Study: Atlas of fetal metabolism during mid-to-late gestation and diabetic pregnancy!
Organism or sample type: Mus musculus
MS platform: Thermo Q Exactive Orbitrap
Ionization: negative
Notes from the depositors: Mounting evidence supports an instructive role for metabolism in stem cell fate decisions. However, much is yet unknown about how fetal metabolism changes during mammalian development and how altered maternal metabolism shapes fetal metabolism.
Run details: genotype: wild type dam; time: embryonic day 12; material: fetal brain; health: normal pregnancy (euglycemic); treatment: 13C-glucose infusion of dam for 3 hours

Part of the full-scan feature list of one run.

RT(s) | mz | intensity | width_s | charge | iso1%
20 | 182.9955 | 2.8e4 | 27 | - | -
23 | 166.0640 | 1.6e4 | 17 | - | -
30 | 182.9552 | 8.6e4 | 74 | - | -
30 | 143.9137 | 2.3e4 | 17 | - | -
44 | 94.9913 | 1.3e4 | 65 | - | -
47 | 183.0280 | 6.0e4 | 38 | - | -
47 | 166.0639 | 1.7e4 | 21 | - | -
54 | 182.9801 | 2.5e4 | 31 | - | -
54 | 167.0518 | 2.1e4 | 34 | - | -
57 | 166.0244 | 1.0e4 | 34 | - | -
61 | 182.9961 | 2.7e4 | 24 | - | -
68 | 343.0615 | 1.5e4 | 55 | - | -
71 | 182.9709 | 7.4e4 | 30 | - | -
71 | 106.9419 | 1.3e4 | 24 | - | -
71 | 103.9184 | 1.1e4 | 27 | - | -
74 | 182.8978 | 4.1e4 | 40 | - | -
74 | 166.0302 | 2.8e4 | 27 | - | -
74 | 167.0520 | 2.3e4 | 13 | - | -
74 | 166.0641 | 1.7e4 | 24 | - | -
74 | 165.9966 | 1.2e4 | 31 | - | -
84 | 784.5087 | 2.3e5 | 17 | - | -
84 | 92.7266 | 9.7e4 | 11 | - | -
87 | 714.5039 | 2.2e5 | 23 | - | -
87 | 782.4928 | 2.0e5 | 26 | - | -
87 | 862.5546 | 1.8e5 | 17 | - | -
87 | 894.5801 | 1.7e5 | 26 | - | -
87 | 678.2928 | 1.4e5 | 31 | - | -
87 | 339.3246 | 1.3e5 | 11 | - | -
87 | 740.5186 | 1.2e5 | 14 | - | -
87 | 72.5897 | 9.2e4 | 14 | - | -
87 | 473.2790 | 9.2e4 | 20 | - | -
89 | 337.2035 | 2.3e5 | 29 | - | -
89 | 381.2294 | 2.2e5 | 23 | - | -
89 | 283.3262 | 2.0e5 | 14 | - | -
89 | 297.2779 | 1.8e5 | 20 | - | -
89 | 681.2920 | 1.7e5 | 23 | - | -
89 | 353.1980 | 1.4e5 | 20 | - | -
89 | 335.1505 | 1.4e5 | 14 | - | -
89 | 814.5173 | 1.3e5 | 11 | - | -
89 | 896.5969 | 1.3e5 | 25 | - | -
89 | 91.1756 | 1.1e5 | 43 | - | -
89 | 77.5890 | 1.0e5 | 14 | - | -
89 | 77.4764 | 8.7e4 | 23 | - | -
92 | 483.2722 | 2.3e5 | 17 | - | -
92 | 239.1999 | 2.2e5 | 14 | - | -
92 | 227.1527 | 2.1e5 | 17 | - | -
92 | 305.2467 | 2.0e5 | 20 | - | -
92 | 70.8157 | 2.0e5 | 25 | - | -
92 | 742.5350 | 1.8e5 | 26 | - | -
92 | 892.5653 | 1.7e5 | 29 | - | -
92 | 223.0266 | 1.5e5 | 20 | - | -
92 | 485.1318 | 1.5e5 | 17 | - | -
92 | 183.0094 | 1.5e5 | 17 | - | -
92 | 88.0607 | 1.4e5 | 17 | - | -
92 | 182.9893 | 1.3e5 | 71 | - | -
95 | 255.2799 | 2.4e5 | 31 | - | -
95 | 241.1794 | 2.3e5 | 14 | - | -
95 | 239.1272 | 1.9e5 | 20 | - | -
95 | 250.1432 | 1.8e5 | 26 | - | -
95 | 373.2937 | 1.6e5 | 17 | - | -
95 | 716.5181 | 1.5e5 | 20 | - | -
95 | 249.1477 | 1.4e5 | 20 | - | -
95 | 233.1531 | 1.4e5 | 28 | - | -
95 | 182.9350 | 1.2e5 | 92 | - | -
95 | 298.2732 | 1.1e5 | 20 | - | -
98 | 313.2364 | 2.4e5 | 17 | - | -
98 | 255.1961 | 2.3e5 | 20 | - | -
98 | 327.1885 | 2.2e5 | 20 | - | -
98 | 283.3896 | 2.1e5 | 23 | - | -
98 | 243.1947 | 2.0e5 | 9 | - | -
98 | 372.2732 | 1.6e5 | 17 | - | -
98 | 70.3166 | 1.6e5 | 26 | - | -
98 | 371.2777 | 1.6e5 | 20 | - | -
98 | 335.0491 | 1.5e5 | 20 | - | -
98 | 315.2164 | 1.4e5 | 14 | - | -
98 | 283.2893 | 9.9e4 | 20 | - | -
101 | 346.2131 | 2.3e5 | 20 | - | -
101 | 169.1215 | 2.2e5 | 17 | - | -
101 | 524.2958 | 2.1e5 | 28 | - | -
101 | 301.1997 | 2.0e5 | 11 | - | -
101 | 290.2105 | 1.9e5 | 23 | - | -
101 | 184.0961 | 1.8e5 | 11 | - | -
101 | 306.2053 | 1.7e5 | 20 | - | -
101 | 391.1978 | 1.4e5 | 23 | - | -
101 | 355.2217 | 1.4e5 | 17 | - | -
101 | 145.0487 | 1.4e5 | 29 | - | -
101 | 241.1427 | 1.2e5 | 11 | - | -
101 | 481.2432 | 1.2e5 | 31 | - | -
101 | 419.2561 | 9.7e4 | 29 | - | -
104 | 281.3931 | 2.0e5 | 26 | - | -
104 | 199.1324 | 1.9e5 | 28 | - | -
104 | 187.1321 | 1.7e5 | 14 | - | -
104 | 482.2511 | 1.7e5 | 29 | - | -
104 | 763.5564 | 1.5e5 | 31 | - | -
104 | 528.3062 | 1.5e5 | 23 | - | -
104 | 335.1843 | 1.5e5 | 31 | - | -
104 | 258.1151 | 1.5e5 | 14 | - | -
104 | 330.2628 | 1.4e5 | 11 | - | -
104 | 348.2291 | 1.1e5 | 17 | - | -
104 | 182.1531 | 1.1e5 | 17 | - | -
104 | 268.2628 | 1.1e5 | 14 | - | -
104 | 362.2085 | 1.0e5 | 11 | - | -
106 | 143.0695 | 2.3e5 | 11 | - | -
106 | 436.2802 | 2.3e5 | 20 | - | -
106 | 196.1325 | 2.0e5 | 14 | - | -
109 | 185.1164 | 2.0e5 | 20 | - | -
109 | 356.1695 | 2.0e5 | 20 | - | -
109 | 285.2051 | 2.0e5 | 20 | - | -
109 | 184.1325 | 1.8e5 | 20 | - | -
109 | 208.1327 | 1.8e5 | 17 | - | -
109 | 580.3217 | 1.5e5 | 20 | - | -
109 | 182.1167 | 1.4e5 | 20 | - | -
109 | 307.2098 | 1.3e5 | 11 | - | -
109 | 409.2333 | 1.3e5 | 29 | - | -
109 | 255.2058 | 1.3e5 | 31 | - | -
109 | 257.1379 | 1.2e5 | 20 | - | -
109 | 99.0433 | 7.6e4 | 11 | - | -
109 | 198.1117 | 6.5e4 | 35 | - | -
112 | 299.2690 | 2.1e5 | 14 | - | -
112 | 198.1482 | 1.7e5 | 17 | - | -
112 | 403.0173 | 1.6e5 | 11 | - | -
112 | 554.3054 | 1.5e5 | 20 | - | -
112 | 224.1275 | 1.4e5 | 31 | - | -
112 | 287.1420 | 1.3e5 | 20 | - | -
112 | 255.1335 | 1.2e5 | 11 | - | -
112 | 255.1165 | 1.2e5 | 14 | - | -
112 | 253.0704 | 1.0e5 | 20 | - | -
112 | 823.5755 | 9.4e4 | 32 | - | -
112 | 528.2896 | 8.4e4 | 11 | - | -
112 | 806.5862 | 5.2e4 | 32 | - | -
115 | 344.2421 | 2.0e5 | 14 | - | -
115 | 127.0746 | 1.9e5 | 11 | - | -
115 | 173.1165 | 1.6e5 | 20 | - | -
115 | 604.3223 | 1.3e5 | 23 | - | -
115 | 175.0957 | 1.0e5 | 11 | - | -
115 | 241.0706 | 7.0e4 | 17 | - | -
115 | 774.5384 | 6.2e4 | 39 | - | -
115 | 833.5123 | 5.9e4 | 20 | - | -
118 | 213.1592 | 2.2e5 | 11 | - | -
118 | 189.1114 | 1.7e5 | 14 | - | -
118 | 183.1009 | 1.6e5 | 14 | - | -
118 | 199.0959 | 1.5e5 | 14 | - | -
118 | 169.0852 | 1.4e5 | 23 | - | -
118 | 185.0800 | 1.4e5 | 26 | - | -
118 | 187.0956 | 1.2e5 | 26 | - | -
118 | 238.1260 | 1.2e5 | 107 | - | -
118 | 276.0896 | 1.0e5 | 11 | - | -
118 | 155.0695 | 9.8e4 | 17 | - | -
118 | 181.9900 | 9.6e4 | 8 | - | -
118 | 178.0491 | 9.1e4 | 45 | - | -
118 | 146.0229 | 8.9e4 | 23 | - | -
118 | 201.1114 | 8.3e4 | 29 | - | -
118 | 145.1215 | 8.2e4 | 14 | - | -
118 | 215.0908 | 8.0e4 | 26 | - | -
118 | 227.0910 | 5.5e4 | 39 | - | -
121 | 214.1430 | 2.4e5 | 17 | - | -
121 | 293.1155 | 2.3e5 | 14 | - | -
121 | 228.1226 | 2.1e5 | 9 | - | -
121 | 159.0643 | 1.9e5 | 14 | - | -
121 | 258.1334 | 1.8e5 | 9 | - | -
121 | 227.1385 | 1.7e5 | 12 | - | -
121 | 226.1070 | 1.5e5 | 9 | - | -
121 | 212.1273 | 1.4e5 | 23 | - | -
121 | 140.0698 | 1.3e5 | 42 | - | -
121 | 152.0698 | 1.2e5 | 9 | - | -
121 | 173.0801 | 1.1e5 | 17 | - | -
121 | 182.9908 | 1.1e5 | 39 | - | -
121 | 203.0908 | 6.1e4 | 33 | - | -
126 | 188.0910 | 1.6e5 | 52 | - | -
126 | 172.9895 | 1.2e5 | 15 | - | -
126 | 184.0596 | 8.6e4 | 74 | - | -
126 | 872.5912 | 4.5e4 | 24 | - | -
126 | 310.1278 | 4.0e4 | 55 | - | -
126 | 788.5420 | 3.9e4 | 18 | - | -
129 | 194.0475 | 4.9e4 | 24 | - | -
129 | 283.3119 | 4.3e4 | 21 | - | -
129 | 216.9834 | 3.5e4 | 15 | - | -
129 | 242.1018 | 3.2e4 | 52 | - | -
129 | 740.5187 | 2.8e4 | 12 | - | -
132 | 214.9863 | 1.0e5 | 21 | - | -
132 | 206.0205 | 9.6e4 | 15 | - | -
132 | 200.0910 | 5.5e4 | 43 | - | -
132 | 758.4928 | 3.3e4 | 18 | - | -
132 | 184.9866 | 3.1e4 | 103 | - | -
135 | 91.0203 | 1.9e5 | 28 | - | -
135 | 189.0287 | 6.7e4 | 37 | - | -
135 | 242.0057 | 6.6e4 | 24 | - | -
135 | 149.0259 | 4.8e4 | 34 | - | -
138 | 280.2169 | 8.4e4 | 31 | - | -
138 | 93.0328 | 6.8e4 | 67 | - | -
138 | 246.1332 | 5.4e4 | 46 | - | -
138 | 139.0052 | 5.4e4 | 90 | - | -
138 | 255.2743 | 5.2e4 | 18 | - | -
138 | 897.5988 | 3.2e4 | 21 | - | -
141 | 206.1379 | 1.0e5 | 37 | - | -
141 | 173.0338 | 3.4e4 | 28 | - | -
141 | 231.0857 | 2.4e4 | 37 | - | -
145 | 121.0335 | 2.4e5 | 31 | 1 | 17
145 | 77.0378 | 2.0e5 | 34 | - | -
145 | 296.0803 | 1.1e5 | 37 | - | -
